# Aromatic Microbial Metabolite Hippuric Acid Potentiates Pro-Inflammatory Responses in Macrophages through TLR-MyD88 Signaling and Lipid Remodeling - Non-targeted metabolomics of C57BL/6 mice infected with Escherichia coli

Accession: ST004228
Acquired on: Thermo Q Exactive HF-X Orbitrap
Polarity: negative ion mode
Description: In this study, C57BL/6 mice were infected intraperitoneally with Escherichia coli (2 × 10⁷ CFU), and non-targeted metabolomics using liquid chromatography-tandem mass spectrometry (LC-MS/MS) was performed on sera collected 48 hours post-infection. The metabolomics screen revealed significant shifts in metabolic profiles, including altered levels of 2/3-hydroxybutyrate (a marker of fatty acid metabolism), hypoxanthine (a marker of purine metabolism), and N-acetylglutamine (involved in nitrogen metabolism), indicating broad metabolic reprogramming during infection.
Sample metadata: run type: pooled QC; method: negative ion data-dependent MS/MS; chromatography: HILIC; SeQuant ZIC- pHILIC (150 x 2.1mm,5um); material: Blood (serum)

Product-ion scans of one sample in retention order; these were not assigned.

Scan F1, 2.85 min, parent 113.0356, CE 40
68.996: 100 | 113.036: 7 | 111.459: 5 | 56.209: 4 | 61.621: 4

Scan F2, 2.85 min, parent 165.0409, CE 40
149.010: 100 | 165.041: 20 | 74.991: 9 | 121.030: 6 | 91.022: 5 | 147.045: 4 | 80.965: 3 | 93.001: 3

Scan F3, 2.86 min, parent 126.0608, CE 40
126.061: 100 | 113.465: 40 | 113.039: 37 | 96.543: 36 | 61.413: 33 | 90.673: 31

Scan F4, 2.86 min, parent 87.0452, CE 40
87.045: 100 | 53.645: 63

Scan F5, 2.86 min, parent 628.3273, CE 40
152.996: 100 | 78.959: 82 | 481.237: 59 | 304.255: 56 | 327.233: 26 | 301.866: 24 | 105.049: 20

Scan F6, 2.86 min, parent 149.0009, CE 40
78.959: 100 | 149.001: 58 | 74.991: 13 | 96.970: 4 | 129.168: 4

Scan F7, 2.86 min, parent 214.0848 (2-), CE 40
81.953: 100 | 82.961: 67 | 132.046: 42 | 81.961: 16 | 79.957: 12 | 82.969: 11 | 80.965: 10 | 92.051: 6 | 134.051: 4

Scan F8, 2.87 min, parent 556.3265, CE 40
255.234: 100 | 78.959: 83 | 409.237: 68 | 152.996: 65 | 125.001: 25 | 180.019: 19 | 435.249: 18 | 96.970: 12 | 146.114: 11 | 260.024: 11 | 244.979: 11 | 515.297: 10 | 59.047: 10 | 175.206: 10 | 307.200: 9 | 98.029: 9

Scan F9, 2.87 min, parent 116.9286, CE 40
100.926: 100

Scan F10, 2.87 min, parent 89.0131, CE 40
89.014: 100 | 59.013: 26 | 71.013: 18 | 60.976: 17

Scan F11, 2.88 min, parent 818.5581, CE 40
279.234: 100 | 255.233: 88 | 78.959: 68 | 125.001: 28 | 697.480: 15 | 419.257: 13 | 279.200: 8 | 698.484: 8 | 152.995: 7 | 293.249: 6 | 179.011: 6 | 671.472: 6 | 741.538: 6 | 71.014: 6 | 96.970: 6 | 271.211: 5 | 281.248: 5 | 195.804: 5 | 287.866: 4 | 431.280: 4 | 575.269: 4 | 278.225: 4

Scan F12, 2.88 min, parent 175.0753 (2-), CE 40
88.040: 100 | 86.025: 98 | 78.959: 69 | 175.073: 54 | 60.045: 42 | 93.035: 38 | 58.030: 9 | 145.062: 9 | 59.014: 7 | 112.985: 5 | 169.161: 4 | 156.946: 4 | 115.051: 4 | 101.024: 4 | 74.288: 3 | 81.954: 3 | 131.046: 3 | 261.798: 3 | 121.256: 3 | 221.760: 3

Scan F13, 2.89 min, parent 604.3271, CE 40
152.996: 100 | 78.959: 90 | 457.236: 67 | 303.233: 43 | 483.250: 23 | 430.731: 20 | 135.115: 16 | 144.174: 16

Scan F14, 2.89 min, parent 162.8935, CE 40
162.894: 100 | 145.891: 6 | 78.959: 3 | 133.066: 3 | 116.921: 2 | 135.045: 1 | 147.082: 1 | 91.055: 1 | 89.043: 1 | 57.975: 1

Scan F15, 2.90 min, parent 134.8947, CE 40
134.895: 100 | 99.926: 5 | 79.957: 1 | 68.908: 1 | 55.978: 1 | 81.968: 1 | 121.055: 1

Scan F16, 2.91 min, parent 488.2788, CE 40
279.233: 100 | 78.959: 27 | 152.996: 24 | 488.279: 22 | 208.039: 7 | 96.970: 5

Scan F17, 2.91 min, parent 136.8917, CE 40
136.892: 100 | 99.926: 4 | 93.034: 3 | 65.001: 2 | 117.016: 1 | 109.942: 1 | 51.988: 1

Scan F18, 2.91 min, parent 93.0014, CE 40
65.040: 100 | 74.991: 76 | 76.988: 54 | 73.012: 25 | 93.001: 19

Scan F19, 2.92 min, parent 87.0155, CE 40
87.009: 100 | 87.045: 12

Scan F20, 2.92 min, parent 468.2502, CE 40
78.959: 100 | 255.233: 37 | 125.001: 31 | 96.970: 20 | 180.020: 19 | 152.996: 13 | 269.214: 12 | 111.957: 11 | 451.248: 8 | 304.247: 6 | 179.012: 5 | 435.251: 5 | 230.749: 5 | 382.803: 5 | 122.985: 5 | 178.799: 4

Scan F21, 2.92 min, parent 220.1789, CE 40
220.179: 100 | 205.124: 36 | 91.022: 11 | 148.053: 9

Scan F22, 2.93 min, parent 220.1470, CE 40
220.147: 100 | 205.124: 29 | 91.022: 8 | 148.053: 6 | 55.036: 1 | 89.007: 1 | 55.047: 1 | 55.044: 1

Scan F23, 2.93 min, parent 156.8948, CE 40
156.895: 100 | 139.892: 6 | 113.061: 3 | 113.097: 2 | 99.045: 2 | 87.045: 2

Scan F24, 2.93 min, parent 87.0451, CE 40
73.997: 100 | 58.679: 88

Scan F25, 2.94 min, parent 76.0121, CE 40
76.012: 100 | 60.261: 21 | 50.065: 21

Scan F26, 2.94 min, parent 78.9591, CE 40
78.959: 100 | 63.963: 2 | 59.140: 1 | 70.979: 1 | 72.934: 1

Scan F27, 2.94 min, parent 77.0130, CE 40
59.985: 100 | 59.967: 95 | 77.013: 53 | 61.964: 36

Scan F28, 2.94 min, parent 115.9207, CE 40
115.921: 100 | 99.926: 37 | 62.086: 1 | 103.049: 1

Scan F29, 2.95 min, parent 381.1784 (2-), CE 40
78.959: 100 | 381.182: 79 | 152.996: 73 | 366.174: 45 | 116.072: 41 | 237.125: 17 | 398.167: 17 | 230.418: 15 | 116.928: 13 | 372.173: 13 | 366.671: 12 | 304.247: 12 | 163.088: 11 | 608.365: 11 | 669.122: 11 | 564.662: 11 | 70.946: 11 | 117.873: 10 | 58.144: 10 | 131.202: 10 | 239.325: 10 | 137.213: 9

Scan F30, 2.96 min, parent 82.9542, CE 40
82.954: 100 | 66.959: 5 | 55.019: 1 | 59.038: 1

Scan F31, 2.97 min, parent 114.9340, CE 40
114.934: 100 | 97.931: 34 | 107.084: 2

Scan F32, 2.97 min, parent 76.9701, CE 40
76.970: 100 | 59.967: 3 | 59.985: 3 | 61.964: 1

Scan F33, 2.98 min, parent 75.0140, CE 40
66.333: 100 | 72.180: 76 | 53.116: 74 | 53.503: 71 | 70.266: 70 | 54.180: 68

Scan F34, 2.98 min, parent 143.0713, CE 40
143.070: 100 | 103.263: 89

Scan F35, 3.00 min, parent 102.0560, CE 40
102.056: 100 | 73.029: 92 | 82.981: 28 | 58.038: 25

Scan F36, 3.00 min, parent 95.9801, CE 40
77.970: 100 | 95.981: 30

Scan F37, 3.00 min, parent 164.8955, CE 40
149.010: 100 | 164.896: 77 | 74.991: 10 | 121.030: 9 | 147.892: 6 | 91.022: 5 | 147.045: 5 | 93.001: 3

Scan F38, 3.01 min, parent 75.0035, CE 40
60.520: 100

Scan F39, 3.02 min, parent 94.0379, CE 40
94.038: 100 | 76.970: 14 | 66.035: 3 | 66.043: 2

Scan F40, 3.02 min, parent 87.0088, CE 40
87.009: 100 | 76.987: 28 | 70.982: 22

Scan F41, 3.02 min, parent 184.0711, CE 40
140.081: 100 | 184.071: 81 | 83.060: 4

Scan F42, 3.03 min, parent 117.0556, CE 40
99.926: 100

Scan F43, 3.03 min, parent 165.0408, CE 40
149.010: 100 | 165.041: 20 | 74.991: 9 | 121.030: 9 | 147.893: 6 | 91.022: 4 | 147.045: 4 | 93.001: 3

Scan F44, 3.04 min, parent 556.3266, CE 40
255.234: 100 | 78.959: 69 | 409.239: 65 | 152.996: 65 | 180.019: 28 | 226.287: 25 | 435.252: 24 | 304.264: 17 | 125.000: 14

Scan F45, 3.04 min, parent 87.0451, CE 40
87.045: 100 | 60.898: 36 | 63.320: 31

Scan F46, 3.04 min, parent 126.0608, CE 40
126.061: 100 | 109.221: 23 | 103.611: 20 | 80.133: 19 | 111.258: 15

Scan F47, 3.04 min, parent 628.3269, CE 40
152.996: 100 | 78.959: 70 | 481.236: 48 | 327.234: 21 | 507.257: 19 | 101.931: 17 | 125.001: 16 | 512.230: 15

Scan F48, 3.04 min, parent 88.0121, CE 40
88.012: 100 | 57.387: 14 | 76.441: 14 | 60.768: 14 | 58.230: 13

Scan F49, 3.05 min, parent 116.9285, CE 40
100.926: 100

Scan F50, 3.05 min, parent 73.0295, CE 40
73.030: 100 | 72.993: 1

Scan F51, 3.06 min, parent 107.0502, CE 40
107.050: 100 | 99.926: 17 | 97.931: 7

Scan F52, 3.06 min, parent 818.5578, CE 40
279.234: 100 | 255.233: 85 | 78.959: 63 | 125.001: 35 | 697.478: 16 | 698.503: 11 | 419.256: 10 | 221.156: 10 | 506.213: 9 | 304.245: 8 | 578.386: 8 | 230.915: 8 | 161.113: 8 | 91.952: 7 | 63.068: 7

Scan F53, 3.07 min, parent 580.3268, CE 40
78.959: 100 | 279.234: 72 | 433.238: 60 | 152.996: 53 | 459.257: 21 | 248.131: 14 | 175.968: 13 | 108.068: 13

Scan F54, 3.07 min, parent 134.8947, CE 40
134.895: 100 | 99.925: 5 | 68.049: 1 | 120.985: 1 | 66.032: 1

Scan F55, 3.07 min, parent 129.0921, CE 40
129.092: 100 | 112.888: 12 | 70.547: 11 | 93.126: 10

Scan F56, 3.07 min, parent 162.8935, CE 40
162.894: 100 | 145.891: 8 | 133.066: 3 | 116.921: 2 | 78.959: 2 | 147.081: 1

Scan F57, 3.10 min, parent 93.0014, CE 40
65.039: 100 | 74.991: 71 | 76.988: 54 | 93.001: 25 | 73.011: 24

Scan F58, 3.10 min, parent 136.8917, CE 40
136.892: 100 | 99.926: 5 | 65.001: 2 | 93.035: 2 | 112.846: 1 | 69.080: 1 | 76.092: 1

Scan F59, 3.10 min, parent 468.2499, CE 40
78.959: 100 | 255.233: 40 | 125.001: 37 | 180.020: 20 | 111.957: 14 | 152.996: 13 | 96.970: 13 | 269.214: 13 | 329.880: 9 | 137.000: 7 | 103.856: 6 | 96.110: 6

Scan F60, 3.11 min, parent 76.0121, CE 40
76.012: 100 | 60.967: 35 | 50.806: 17

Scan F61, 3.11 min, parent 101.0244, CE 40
57.034: 100

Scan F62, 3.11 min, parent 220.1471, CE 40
220.148: 100 | 205.124: 27 | 148.053: 6 | 91.022: 1 | 205.146: 1 | 55.044: 1 | 55.036: 1 | 55.047: 1 | 177.129: 1

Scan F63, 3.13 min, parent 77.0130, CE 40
59.985: 100 | 59.967: 86 | 77.013: 34 | 61.964: 23
